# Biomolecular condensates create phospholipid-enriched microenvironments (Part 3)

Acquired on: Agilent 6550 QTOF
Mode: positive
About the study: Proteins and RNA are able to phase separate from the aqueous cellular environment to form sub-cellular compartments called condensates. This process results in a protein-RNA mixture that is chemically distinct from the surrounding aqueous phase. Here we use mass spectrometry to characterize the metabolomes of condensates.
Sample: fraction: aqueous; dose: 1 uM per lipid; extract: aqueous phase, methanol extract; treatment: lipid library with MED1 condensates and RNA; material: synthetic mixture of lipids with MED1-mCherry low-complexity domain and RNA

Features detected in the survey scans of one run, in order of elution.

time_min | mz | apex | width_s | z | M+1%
3.05 | 209.163 | 2.7e4 | 14 | - | -
3.05 | 111.061 | 1.8e4 | 9 | - | -
3.09 | 129.073 | 4.5e4 | 17 | - | -
3.09 | 904.693 | 3.3e4 | 22 | - | -
3.12 | 177.097 | 3.2e4 | 17 | - | -
3.12 | 236.104 | 2.5e4 | 21 | - | -
3.14 | 247.101 | 4.2e4 | 17 | - | -
3.19 | 220.178 | 3.6e4 | 17 | - | -
3.23 | 177.088 | 3.0e4 | 85 | - | -
3.23 | 149.025 | 2.2e4 | 15 | - | -
3.25 | 331.060 | 1.8e4 | 21 | - | -
3.27 | 208.171 | 2.1e4 | 38 | - | -
3.27 | 177.114 | 1.9e4 | 8 | - | -
3.32 | 133.088 | 2.3e4 | 11 | - | -
3.32 | 284.209 | 1.8e4 | 4 | - | -
3.37 | 901.237 | 2.3e4 | 94 | - | -
3.37 | 931.194 | 2.0e4 | 56 | - | -
3.38 | 232.119 | 2.3e4 | 12 | - | -
3.38 | 186.077 | 2.3e4 | 9 | - | -
3.40 | 834.615 | 3.0e4 | 30 | - | -
3.47 | 948.719 | 3.5e4 | 24 | - | -
3.55 | 220.170 | 4.6e4 | 109 | - | -
3.55 | 260.166 | 4.5e4 | 383 | - | -
3.55 | 241.217 | 2.0e4 | 17 | - | -
3.55 | 291.263 | 1.9e4 | 19 | - | -
3.57 | 236.096 | 2.6e4 | 125 | - | -
3.58 | 266.213 | 3.1e4 | 128 | - | -
3.58 | 149.023 | 2.0e4 | 10 | - | -
3.60 | 129.066 | 4.8e4 | 220 | - | -
3.70 | 122.096 | 2.0e4 | 48 | - | -
3.71 | 203.104 | 2.5e4 | 36 | - | -
3.80 | 127.015 | 2.5e4 | 11 | - | -
3.83 | 328.234 | 2.8e4 | 17 | - | -
3.88 | 878.641 | 2.0e4 | 20 | - | -
4.00 | 992.746 | 2.9e4 | 22 | - | -
4.06 | 271.061 | 3.9e4 | 22 | - | -
4.06 | 277.184 | 2.0e4 | 22 | - | -
4.08 | 117.048 | 3.5e4 | 20 | - | -
4.09 | 774.590 | 1.9e4 | 19 | - | -
4.13 | 235.180 | 2.6e4 | 94 | - | -
4.14 | 89.071 | 2.5e4 | 130 | - | -
4.20 | 209.157 | 2.0e4 | 19 | - | -
4.24 | 931.194 | 2.0e4 | 23 | - | -
4.26 | 292.191 | 2.1e4 | 26 | - | -
4.26 | 415.212 | 2.1e4 | 20 | - | -
4.28 | 194.103 | 3.4e4 | 14 | - | -
4.29 | 291.264 | 1.9e4 | 21 | - | -
4.39 | 208.170 | 2.0e4 | 30 | - | -
4.53 | 277.140 | 2.6e4 | 15 | - | -
4.58 | 1036.772 | 2.2e4 | 21 | - | -
4.58 | 292.191 | 1.8e4 | 6 | - | -
4.77 | 292.191 | 2.0e4 | 23 | - | -
4.79 | 209.156 | 1.9e4 | 9 | - | -
4.81 | 177.088 | 1.9e4 | 25 | - | -
4.82 | 901.237 | 1.8e4 | 5 | - | -
5.07 | 183.077 | 1.9e4 | 8 | - | -
5.20 | 198.113 | 2.1e4 | 10 | - | -
5.20 | 89.071 | 1.9e4 | 6 | - | -
5.30 | 1080.798 | 2.8e4 | 20 | 1 | 65
5.32 | 549.417 | 2.3e4 | 14 | - | -
5.35 | 393.210 | 1.9e4 | 11 | - | -
5.78 | 1124.824 | 3.5e4 | 14 | 1 | 64
5.82 | 277.140 | 2.0e4 | 5 | - | -
5.92 | 557.415 | 2.5e4 | 7 | - | -
5.93 | 415.253 | 2.1e4 | 8 | - | -
6.15 | 1168.850 | 3.2e4 | 12 | 1 | 62
6.16 | 208.170 | 3.2e4 | 238 | - | -
6.29 | 579.428 | 3.4e4 | 11 | 2 | 63
6.39 | 502.170 | 2.7e4 | 5 | - | -
6.51 | 1212.877 | 2.3e4 | 7 | - | -
6.51 | 901.237 | 1.9e4 | 16 | - | -
6.61 | 331.054 | 2.1e4 | 33 | - | -
6.64 | 321.096 | 2.6e4 | 10 | - | -
6.66 | 601.441 | 4.2e4 | 13 | 2 | 71
6.81 | 226.152 | 1.8e4 | 17 | - | -
6.87 | 764.136 | 2.6e4 | 13 | - | -
6.89 | 141.066 | 3.5e4 | 19 | - | -
6.96 | 623.454 | 4.2e4 | 13 | 2 | 63
7.01 | 173.092 | 2.6e4 | 151 | - | -
7.02 | 249.108 | 3.3e4 | 47 | - | -
7.02 | 118.086 | 1.8e4 | 8 | - | -
7.16 | 609.146 | 4.3e4 | 20 | - | -
7.17 | 901.237 | 4.5e4 | 24 | - | -
7.17 | 337.063 | 1.9e4 | 4 | - | -
7.19 | 629.153 | 2.0e4 | 13 | - | -
7.27 | 645.467 | 4.2e4 | 13 | 2 | 76
7.29 | 331.259 | 1.9e4 | 8 | - | -
7.49 | 166.087 | 1.6e4 | 5 | - | -
7.55 | 667.480 | 4.1e4 | 12 | 2 | 75
7.55 | 190.090 | 1.5e4 | 11 | - | -
7.62 | 236.096 | 2.8e4 | 35 | - | -
7.67 | 930.191 | 1.3e4 | 22 | - | -
7.68 | 420.332 | 1.9e4 | 121 | - | -
7.72 | 321.315 | 1.5e4 | 14 | - | -
7.74 | 427.389 | 2.1e4 | 13 | - | -
7.82 | 689.493 | 3.5e4 | 12 | 2 | 78
7.82 | 943.225 | 1.5e4 | 43 | - | -
7.85 | 176.093 | 2.3e4 | 12 | - | -
7.87 | 259.130 | 3.8e4 | 11 | - | -
7.87 | 148.097 | 3.6e4 | 11 | - | -
7.87 | 275.111 | 1.6e4 | 9 | - | -
7.87 | 272.080 | 1.5e4 | 7 | - | -
7.87 | 323.135 | 1.2e4 | 9 | - | -
7.87 | 265.253 | 1.0e4 | 10 | - | -
7.87 | 922.010 | 9.4e3 | 11 | - | -
7.88 | 331.054 | 3.0e4 | 71 | - | -
7.88 | 198.151 | 1.2e4 | 66 | - | -
7.88 | 270.157 | 1.2e4 | 4 | - | -
7.88 | 252.157 | 9.6e3 | 6 | - | -
7.88 | 171.138 | 8.9e3 | 8 | - | -
7.90 | 399.358 | 3.2e4 | 13 | - | -
7.90 | 253.133 | 1.3e4 | 8 | - | -
7.95 | 132.102 | 3.6e4 | 8 | - | -
7.95 | 424.270 | 1.2e4 | 5 | - | -
7.95 | 350.058 | 9.0e3 | 11 | - | -
7.97 | 245.125 | 1.3e4 | 18 | - | -
7.97 | 210.115 | 9.0e3 | 8 | - | -
7.98 | 127.073 | 3.5e4 | 12 | - | -
7.98 | 313.241 | 1.5e4 | 17 | - | -
7.98 | 185.154 | 9.4e3 | 11 | - | -
8.03 | 329.249 | 1.2e4 | 18 | - | -
8.03 | 224.165 | 1.1e4 | 89 | - | -
8.06 | 239.157 | 1.1e4 | 12 | - | -
8.06 | 226.183 | 9.9e3 | 16 | - | -
8.08 | 711.506 | 2.4e4 | 13 | 2 | 83
8.08 | 362.058 | 1.2e4 | 23 | - | -
8.08 | 195.137 | 9.6e3 | 77 | - | -
8.10 | 102.055 | 2.6e4 | 22 | - | -
8.10 | 342.228 | 1.1e4 | 87 | - | -
8.12 | 629.153 | 2.9e4 | 66 | - | -
8.12 | 130.050 | 2.8e4 | 19 | - | -
8.12 | 250.144 | 1.0e4 | 75 | - | -
8.13 | 350.058 | 9.0e3 | 21 | - | -
8.15 | 230.064 | 2.2e4 | 21 | - | -
8.15 | 144.066 | 1.1e4 | 12 | - | -
8.16 | 192.123 | 2.8e4 | 9 | - | -
8.16 | 89.070 | 1.5e4 | 100 | - | -
8.16 | 357.276 | 1.3e4 | 27 | - | -
8.16 | 424.269 | 1.2e4 | 7 | - | -
8.16 | 313.200 | 8.4e3 | 7 | - | -
8.18 | 747.535 | 3.7e4 | 13 | 2 | 85
8.18 | 239.163 | 1.2e4 | 20 | - | -
8.18 | 267.196 | 9.4e3 | 68 | - | -
8.21 | 267.124 | 8.7e3 | 67 | - | -
8.21 | 354.285 | 7.8e3 | 65 | - | -
8.26 | 630.155 | 7.1e3 | 9 | - | -
8.28 | 297.241 | 1.0e4 | 75 | - | -
8.28 | 240.232 | 8.8e3 | 5 | - | -
8.30 | 309.173 | 9.6e3 | 70 | - | -
8.30 | 276.191 | 9.1e3 | 16 | - | -
8.31 | 733.519 | 1.5e4 | 14 | 2 | 93
8.31 | 229.119 | 1.3e4 | 11 | - | -
8.31 | 261.144 | 1.3e4 | 11 | - | -
8.31 | 264.196 | 1.2e4 | 38 | - | -
8.31 | 171.138 | 1.1e4 | 77 | - | -
8.33 | 122.081 | 4.6e4 | 82 | - | -
8.33 | 314.183 | 1.9e4 | 11 | - | -
8.33 | 319.138 | 1.9e4 | 10 | - | -
8.33 | 252.241 | 1.8e4 | 104 | - | -
8.33 | 161.096 | 1.2e4 | 91 | - | -
8.33 | 269.211 | 1.2e4 | 87 | - | -
8.33 | 337.062 | 1.2e4 | 54 | - | -
8.33 | 393.057 | 9.8e3 | 23 | - | -
8.33 | 153.064 | 7.7e3 | 9 | - | -
8.35 | 333.168 | 3.2e4 | 23 | - | -
8.35 | 142.061 | 2.2e4 | 11 | - | -
8.35 | 332.184 | 1.3e4 | 20 | - | -
8.35 | 425.290 | 1.2e4 | 37 | - | -
8.35 | 249.186 | 8.9e3 | 66 | - | -
8.35 | 338.235 | 8.3e3 | 63 | - | -
8.35 | 261.166 | 7.6e3 | 19 | - | -
8.35 | 212.171 | 7.1e3 | 6 | - | -
8.36 | 177.087 | 3.2e4 | 41 | - | -
8.36 | 347.183 | 2.5e4 | 29 | - | -
8.36 | 227.200 | 1.9e4 | 115 | - | -
8.38 | 168.102 | 1.1e4 | 78 | - | -
8.38 | 170.118 | 8.7e3 | 66 | - | -
8.38 | 285.174 | 6.6e3 | 5 | - | -
8.38 | 381.239 | 6.2e3 | 6 | - | -
8.40 | 124.086 | 4.3e4 | 84 | - | -
8.40 | 391.019 | 2.4e4 | 33 | - | -
8.40 | 214.033 | 1.6e4 | 7 | - | -
8.40 | 357.311 | 7.3e3 | 9 | - | -
8.41 | 283.223 | 1.3e4 | 39 | - | -
8.41 | 239.157 | 1.2e4 | 17 | - | -
8.41 | 252.124 | 7.8e3 | 11 | - | -
8.43 | 192.051 | 3.8e4 | 11 | - | -
8.43 | 249.108 | 2.8e4 | 25 | - | -
8.43 | 769.549 | 2.4e4 | 15 | 2 | 80
8.43 | 111.053 | 1.1e4 | 62 | - | -
8.43 | 314.266 | 7.2e3 | 10 | - | -
8.45 | 199.136 | 7.6e3 | 25 | - | -
8.45 | 385.339 | 7.1e3 | 15 | - | -
8.46 | 255.232 | 1.6e4 | 102 | - | -
8.48 | 274.104 | 4.9e4 | 23 | 1 | 13
8.48 | 271.189 | 1.3e4 | 5 | - | -
8.48 | 188.091 | 1.0e4 | 62 | - | -
8.48 | 229.180 | 9.4e3 | 69 | - | -
8.48 | 246.172 | 7.9e3 | 59 | - | -
8.49 | 238.116 | 2.7e4 | 139 | - | -
